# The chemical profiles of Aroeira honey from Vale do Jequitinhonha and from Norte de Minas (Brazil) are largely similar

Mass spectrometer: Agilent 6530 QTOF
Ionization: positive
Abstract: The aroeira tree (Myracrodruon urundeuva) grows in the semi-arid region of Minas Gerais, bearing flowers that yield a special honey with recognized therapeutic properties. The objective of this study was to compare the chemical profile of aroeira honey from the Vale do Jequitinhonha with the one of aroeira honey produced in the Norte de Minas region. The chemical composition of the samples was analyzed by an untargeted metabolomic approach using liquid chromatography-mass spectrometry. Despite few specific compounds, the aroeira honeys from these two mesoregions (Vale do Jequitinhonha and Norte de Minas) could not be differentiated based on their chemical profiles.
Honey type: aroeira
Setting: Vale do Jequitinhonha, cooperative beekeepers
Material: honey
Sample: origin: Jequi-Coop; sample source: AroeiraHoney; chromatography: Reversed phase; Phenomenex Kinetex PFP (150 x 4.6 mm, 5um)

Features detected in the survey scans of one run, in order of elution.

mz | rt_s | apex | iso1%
252.831 | 71 | 2.5e3 | -
149.906 | 71 | 1.3e3 | -
179.069 | 71 | 1.8e3 | -
165.900 | 71 | 1.5e3 | -
187.876 | 71 | 9.2e2 | -
161.060 | 72 | 2.9e3 | -
195.910 | 72 | 1.3e3 | -
122.098 | 72 | 1.1e3 | -
544.419 | 72 | 9.2e2 | -
924.010 | 72 | 1.0e3 | -
331.320 | 73 | 1.3e3 | -
295.262 | 73 | 9.7e2 | -
101.059 | 73 | 1.1e3 | -
123.117 | 73 | 9.3e2 | -
167.033 | 74 | 2.1e3 | -
371.317 | 74 | 1.7e3 | -
419.316 | 75 | 2.1e3 | -
129.054 | 75 | 1.5e3 | -
115.039 | 75 | 1.2e3 | -
113.060 | 75 | 1.1e3 | -
392.288 | 75 | 1.7e3 | -
273.223 | 75 | 1.1e3 | -
140.953 | 76 | 1.7e3 | -
109.943 | 77 | 2.3e3 | -
122.096 | 77 | 2.1e3 | -
124.039 | 77 | 1.1e3 | -
127.072 | 77 | 1.1e3 | -
111.044 | 77 | 1.9e3 | -
109.101 | 77 | 1.6e3 | -
126.963 | 77 | 1.1e3 | -
279.160 | 78 | 2.5e3 | -
273.184 | 78 | 1.4e3 | -
263.238 | 78 | 9.5e2 | -
122.055 | 79 | 1.9e3 | -
135.080 | 79 | 1.1e3 | -
134.940 | 79 | 9.4e2 | -
142.905 | 79 | 1.1e3 | -
135.116 | 79 | 1.1e3 | -
152.057 | 79 | 1.1e3 | -
297.239 | 80 | 1.2e3 | -
121.099 | 80 | 1.1e3 | -
133.065 | 80 | 1.1e3 | -
105.033 | 81 | 1.2e3 | -
122.097 | 82 | 1.7e3 | -
109.944 | 82 | 1.4e3 | -
382.145 | 82 | 1.3e3 | -
297.239 | 82 | 9.3e2 | -
273.186 | 83 | 1.3e3 | -
250.086 | 83 | 2.1e3 | -
265.024 | 84 | 9.7e2 | -
127.039 | 84 | 2.4e3 | -
234.150 | 84 | 1.0e3 | -
170.994 | 84 | 9.4e2 | -
166.958 | 85 | 1.7e3 | -
132.004 | 85 | 1.0e3 | -
188.880 | 85 | 1.0e3 | -
138.964 | 86 | 3.4e3 | -
141.001 | 86 | 1.0e3 | -
154.975 | 86 | 1.0e3 | -
114.947 | 88 | 9.4e2 | -
152.056 | 89 | 1.1e3 | -
114.066 | 90 | 9.3e2 | -
193.929 | 90 | 1.1e3 | -
141.958 | 91 | 1.1e3 | -
134.942 | 91 | 9.5e2 | -
441.298 | 92 | 9.3e2 | -
141.959 | 93 | 1.6e3 | -
441.802 | 93 | 1.2e3 | -
106.972 | 93 | 1.2e3 | -
102.943 | 95 | 9.3e2 | -
122.097 | 96 | 4.0e3 | -
381.145 | 96 | 3.7e3 | -
122.966 | 96 | 2.9e3 | -
109.944 | 96 | 2.3e3 | -
107.069 | 96 | 1.6e3 | -
125.929 | 96 | 1.1e3 | -
255.267 | 96 | 1.1e3 | -
123.118 | 96 | 9.5e2 | -
279.159 | 96 | 2.4e3 | -
315.155 | 96 | 1.6e3 | -
297.241 | 96 | 1.5e3 | -
163.038 | 96 | 1.1e3 | -
113.060 | 96 | 1.0e3 | -
101.060 | 96 | 1.0e3 | -
261.043 | 96 | 9.4e2 | -
329.172 | 97 | 1.3e3 | -
122.053 | 97 | 1.5e3 | -
124.959 | 97 | 1.4e3 | -
271.263 | 97 | 1.4e3 | -
105.071 | 97 | 1.0e3 | -
104.009 | 98 | 1.6e3 | -
105.034 | 98 | 1.0e3 | -
313.175 | 98 | 9.4e2 | -
203.053 | 98 | 3.8e3 | -
152.978 | 100 | 1.5e3 | -
102.946 | 100 | 1.0e3 | -
382.150 | 101 | 1.3e3 | -
134.941 | 101 | 1.2e3 | -
110.071 | 101 | 1.9e3 | -
273.183 | 102 | 1.3e3 | -
141.004 | 102 | 1.0e3 | -
234.149 | 102 | 9.7e2 | -
121.098 | 102 | 9.5e2 | -
161.096 | 102 | 9.3e2 | -
263.238 | 102 | 9.3e2 | -
353.303 | 102 | 1.2e3 | -
371.318 | 102 | 1.2e3 | 27
129.055 | 103 | 1.1e3 | -
271.205 | 103 | 1.0e3 | -
118.086 | 104 | 2.5e3 | -
179.073 | 105 | 1.1e3 | -
419.318 | 105 | 1.3e3 | 37
149.060 | 106 | 2.2e3 | -
109.943 | 107 | 2.0e3 | -
137.966 | 107 | 1.2e3 | -
133.066 | 107 | 1.0e3 | -
371.315 | 107 | 1.5e3 | -
122.968 | 108 | 1.9e3 | -
393.296 | 108 | 1.7e3 | 31
441.301 | 108 | 9.6e2 | -
329.171 | 108 | 1.1e3 | -
331.320 | 108 | 1.0e3 | -
108.914 | 109 | 9.5e2 | -
122.949 | 109 | 1.1e3 | -
127.073 | 110 | 1.2e3 | -
124.964 | 110 | 1.0e3 | -
250.086 | 111 | 1.4e3 | -
174.990 | 111 | 9.3e2 | -
152.980 | 111 | 1.7e3 | -
105.035 | 111 | 1.6e3 | -
241.944 | 112 | 2.2e3 | -
110.032 | 112 | 9.6e2 | -
104.011 | 116 | 9.5e2 | -
142.907 | 117 | 1.5e3 | -
158.006 | 117 | 1.1e3 | -
315.156 | 118 | 1.8e3 | -
109.944 | 118 | 1.5e3 | -
125.928 | 118 | 1.4e3 | -
121.101 | 118 | 1.0e3 | -
121.029 | 118 | 3.7e3 | -
122.097 | 118 | 2.6e3 | -
393.300 | 118 | 1.8e3 | -
273.185 | 118 | 1.6e3 | -
245.078 | 118 | 1.2e3 | -
271.263 | 119 | 9.5e2 | -
133.065 | 119 | 1.1e3 | -
198.932 | 120 | 1.5e3 | -
151.031 | 120 | 9.5e2 | -
110.069 | 121 | 1.3e3 | -
234.148 | 121 | 9.5e2 | -
193.930 | 121 | 1.0e3 | -
134.940 | 121 | 9.8e2 | -
232.135 | 122 | 2.1e3 | -
393.295 | 122 | 1.4e3 | -
255.269 | 122 | 1.0e3 | -
175.918 | 122 | 9.8e2 | -
419.321 | 123 | 1.0e3 | -
353.303 | 123 | 1.0e3 | -
180.973 | 124 | 9.7e2 | -
164.903 | 124 | 1.1e3 | -
161.980 | 125 | 2.6e3 | -
113.010 | 125 | 1.8e3 | -
141.003 | 125 | 1.3e3 | -
265.027 | 125 | 1.3e3 | -
329.173 | 125 | 1.1e3 | -
114.969 | 125 | 1.0e3 | -
118.995 | 125 | 1.0e3 | -
110.957 | 125 | 9.3e2 | -
166.959 | 125 | 4.0e3 | 22
108.962 | 125 | 3.0e3 | -
146.960 | 125 | 2.9e3 | -
214.916 | 125 | 2.8e3 | -
143.055 | 125 | 2.4e3 | -
173.936 | 125 | 1.9e3 | -
129.004 | 125 | 1.9e3 | -
234.935 | 125 | 1.9e3 | -
190.911 | 125 | 1.8e3 | -
178.883 | 125 | 1.6e3 | -
143.970 | 125 | 1.6e3 | -
441.296 | 125 | 1.5e3 | -
174.967 | 125 | 1.5e3 | -
249.047 | 125 | 1.4e3 | -
214.962 | 125 | 1.3e3 | -
166.896 | 125 | 1.2e3 | -
231.034 | 125 | 1.1e3 | -
216.124 | 125 | 1.1e3 | -
203.933 | 125 | 1.1e3 | -
175.932 | 125 | 1.0e3 | -
121.954 | 125 | 1.0e3 | -
154.969 | 125 | 9.6e2 | -
112.972 | 126 | 3.7e3 | -
188.915 | 126 | 3.2e3 | -
240.943 | 126 | 2.4e3 | -
181.903 | 126 | 2.2e3 | -
393.298 | 126 | 2.0e3 | 33
180.902 | 126 | 1.8e3 | -
104.941 | 126 | 1.6e3 | -
179.903 | 126 | 1.5e3 | -
155.019 | 126 | 1.2e3 | -
192.933 | 126 | 1.2e3 | -
347.134 | 126 | 1.2e3 | -
118.965 | 126 | 1.1e3 | -
325.272 | 126 | 9.9e2 | -
170.999 | 126 | 9.7e2 | -
180.881 | 126 | 9.3e2 | -
172.874 | 126 | 2.9e3 | -
156.962 | 126 | 1.1e3 | -
109.029 | 127 | 4.0e3 | -
100.956 | 127 | 2.3e3 | -
110.976 | 127 | 1.4e3 | -
154.906 | 127 | 1.1e3 | -
174.872 | 127 | 9.4e2 | -
118.087 | 128 | 2.1e3 | -
141.958 | 128 | 1.2e3 | -
106.973 | 128 | 1.1e3 | -
128.951 | 129 | 3.4e3 | -
175.920 | 129 | 9.2e2 | -
149.058 | 129 | 1.3e3 | -
122.054 | 129 | 1.3e3 | -
105.033 | 129 | 1.1e3 | -
203.054 | 130 | 2.3e3 | -
121.030 | 130 | 1.9e3 | -
134.941 | 130 | 1.0e3 | -
244.943 | 130 | 1.7e3 | -
274.140 | 130 | 1.6e3 | -
250.087 | 130 | 1.4e3 | -
116.931 | 131 | 1.5e3 | -
238.118 | 132 | 1.0e3 | -
203.052 | 132 | 2.5e3 | -
399.189 | 133 | 1.4e3 | -
565.344 | 133 | 1.0e3 | -
409.273 | 133 | 2.9e3 | -
122.096 | 134 | 2.3e3 | -
510.786 | 134 | 1.3e3 | -
369.277 | 134 | 1.3e3 | -
331.131 | 134 | 1.0e3 | -
280.819 | 134 | 3.1e3 | -
336.842 | 134 | 3.0e3 | -
266.842 | 134 | 2.6e3 | -
124.923 | 134 | 2.5e3 | -
292.846 | 134 | 2.3e3 | -
282.817 | 134 | 2.0e3 | -
326.816 | 134 | 1.6e3 | -
190.914 | 134 | 1.5e3 | -
320.870 | 134 | 1.1e3 | -
434.766 | 134 | 1.1e3 | -
116.891 | 134 | 1.0e3 | -
212.851 | 135 | 3.5e3 | -
214.849 | 135 | 1.1e3 | -
960.973 | 135 | 2.5e3 | 48
485.304 | 135 | 1.0e3 | 42
579.360 | 135 | 1.0e3 | -
457.272 | 136 | 2.1e3 | -
231.991 | 136 | 1.2e3 | -
202.068 | 137 | 3.2e3 | -
168.076 | 137 | 1.2e3 | -
356.086 | 137 | 2.8e3 | -
144.066 | 137 | 2.6e3 | -
246.094 | 137 | 1.5e3 | -
122.966 | 137 | 1.1e3 | -
220.110 | 138 | 2.7e3 | -
378.071 | 138 | 1.1e3 | -
186.076 | 138 | 9.3e2 | -
114.939 | 138 | 9.3e2 | -
288.109 | 138 | 3.8e3 | -
340.113 | 138 | 3.0e3 | -
244.942 | 138 | 1.7e3 | -
266.124 | 138 | 1.4e3 | -
114.055 | 138 | 1.4e3 | -
414.270 | 138 | 1.3e3 | -
128.071 | 138 | 1.3e3 | -
189.161 | 138 | 1.2e3 | -
132.066 | 138 | 1.2e3 | -
343.186 | 138 | 1.0e3 | -
368.154 | 139 | 2.1e3 | -
236.112 | 139 | 1.9e3 | -
134.893 | 139 | 1.5e3 | -
272.122 | 139 | 1.5e3 | -
127.071 | 139 | 1.0e3 | -
264.105 | 139 | 9.8e2 | -
312.130 | 139 | 3.2e3 | -
386.166 | 139 | 2.6e3 | -
327.147 | 139 | 2.0e3 | -
302.141 | 139 | 1.9e3 | -
294.118 | 139 | 1.9e3 | -
248.113 | 139 | 1.4e3 | -
254.115 | 139 | 1.4e3 | -
166.959 | 139 | 1.3e3 | -
100.957 | 139 | 1.2e3 | -
116.931 | 139 | 1.1e3 | -
175.920 | 139 | 9.8e2 | -
146.081 | 140 | 2.7e3 | -
338.145 | 140 | 1.8e3 | -
391.285 | 140 | 1.8e3 | -
170.085 | 140 | 1.5e3 | -
276.106 | 140 | 1.3e3 | -
152.071 | 140 | 1.3e3 | -
133.929 | 140 | 1.2e3 | -
104.008 | 140 | 1.1e3 | -
136.932 | 140 | 3.7e3 | -
128.951 | 140 | 2.6e3 | -
290.126 | 140 | 2.3e3 | -
125.035 | 140 | 1.9e3 | -
122.969 | 140 | 1.3e3 | -
152.981 | 140 | 1.3e3 | -
279.161 | 140 | 1.2e3 | -
152.903 | 140 | 1.2e3 | -
393.299 | 140 | 1.1e3 | -
441.802 | 140 | 9.9e2 | -
118.920 | 141 | 3.2e3 | -
138.964 | 141 | 2.2e3 | -
120.954 | 141 | 1.9e3 | -
113.964 | 141 | 1.8e3 | -
116.071 | 141 | 1.3e3 | -
100.932 | 141 | 1.2e3 | -
131.930 | 141 | 3.3e3 | -
124.086 | 141 | 1.5e3 | -
413.267 | 142 | 3.4e3 | -
158.083 | 142 | 1.3e3 | -
112.956 | 142 | 1.3e3 | -
366.136 | 142 | 9.8e2 | -
102.129 | 142 | 9.3e2 | -
229.119 | 142 | 3.2e3 | -
118.086 | 142 | 2.4e3 | -
249.045 | 142 | 2.0e3 | -
280.997 | 142 | 1.7e3 | -
390.186 | 142 | 1.4e3 | -
445.088 | 142 | 1.0e3 | -
279.040 | 143 | 1.9e3 | -
333.154 | 143 | 1.7e3 | -
252.956 | 143 | 1.4e3 | -
301.017 | 143 | 1.3e3 | -
404.093 | 143 | 1.2e3 | -
497.056 | 143 | 3.6e3 | -
437.056 | 143 | 3.5e3 | -
174.076 | 143 | 2.5e3 | -
218.102 | 143 | 2.2e3 | -
190.103 | 143 | 2.0e3 | -
314.135 | 143 | 1.8e3 | -
254.995 | 143 | 1.6e3 | -
428.177 | 143 | 1.6e3 | -
236.108 | 143 | 1.5e3 | -
488.198 | 143 | 1.4e3 | -
388.120 | 143 | 1.4e3 | -
239.018 | 143 | 1.1e3 | -
442.190 | 143 | 1.0e3 | -
356.157 | 143 | 1.0e3 | -
265.050 | 144 | 3.8e3 | -
159.026 | 144 | 3.2e3 | -
169.009 | 144 | 2.2e3 | -
405.051 | 144 | 2.0e3 | -
252.143 | 144 | 2.0e3 | -
140.023 | 144 | 1.9e3 | -
140.986 | 144 | 1.9e3 | -
277.052 | 144 | 1.9e3 | -
274.090 | 144 | 1.8e3 | -
126.971 | 144 | 1.5e3 | -
332.966 | 144 | 1.5e3 | -
156.957 | 144 | 1.4e3 | -
360.177 | 144 | 1.3e3 | -
140.964 | 144 | 1.3e3 | -
169.025 | 144 | 1.3e3 | -
418.131 | 144 | 1.1e3 | -
236.992 | 144 | 1.0e3 | -
398.164 | 144 | 1.0e3 | -
254.112 | 144 | 1.0e3 | -
263.071 | 144 | 3.5e3 | -
449.000 | 144 | 3.0e3 | -
229.030 | 144 | 2.9e3 | -
259.039 | 144 | 2.9e3 | -
126.948 | 144 | 2.5e3 | -
172.973 | 144 | 2.3e3 | -
205.030 | 144 | 2.3e3 | -
114.056 | 144 | 2.1e3 | -
414.160 | 144 | 1.8e3 | -
172.061 | 144 | 1.7e3 | -
458.186 | 144 | 1.6e3 | -
316.103 | 144 | 1.6e3 | -
462.171 | 144 | 1.5e3 | -
112.040 | 144 | 1.4e3 | -
160.021 | 144 | 1.4e3 | -
440.175 | 144 | 1.4e3 | -
106.051 | 144 | 1.4e3 | -
488.193 | 144 | 1.2e3 | -
184.061 | 144 | 1.1e3 | -
399.088 | 144 | 1.1e3 | -
289.057 | 145 | 3.2e3 | -
245.053 | 145 | 3.0e3 | -
381.143 | 145 | 3.0e3 | -
268.105 | 145 | 2.7e3 | -
202.072 | 145 | 2.3e3 | -
349.070 | 145 | 1.7e3 | -
597.114 | 145 | 1.7e3 | -
265.090 | 145 | 1.6e3 | -
430.155 | 145 | 1.6e3 | -
396.151 | 145 | 1.5e3 | -
395.118 | 145 | 1.4e3 | -
567.105 | 145 | 1.1e3 | -
271.042 | 145 | 1.1e3 | -
312.129 | 145 | 1.0e3 | -
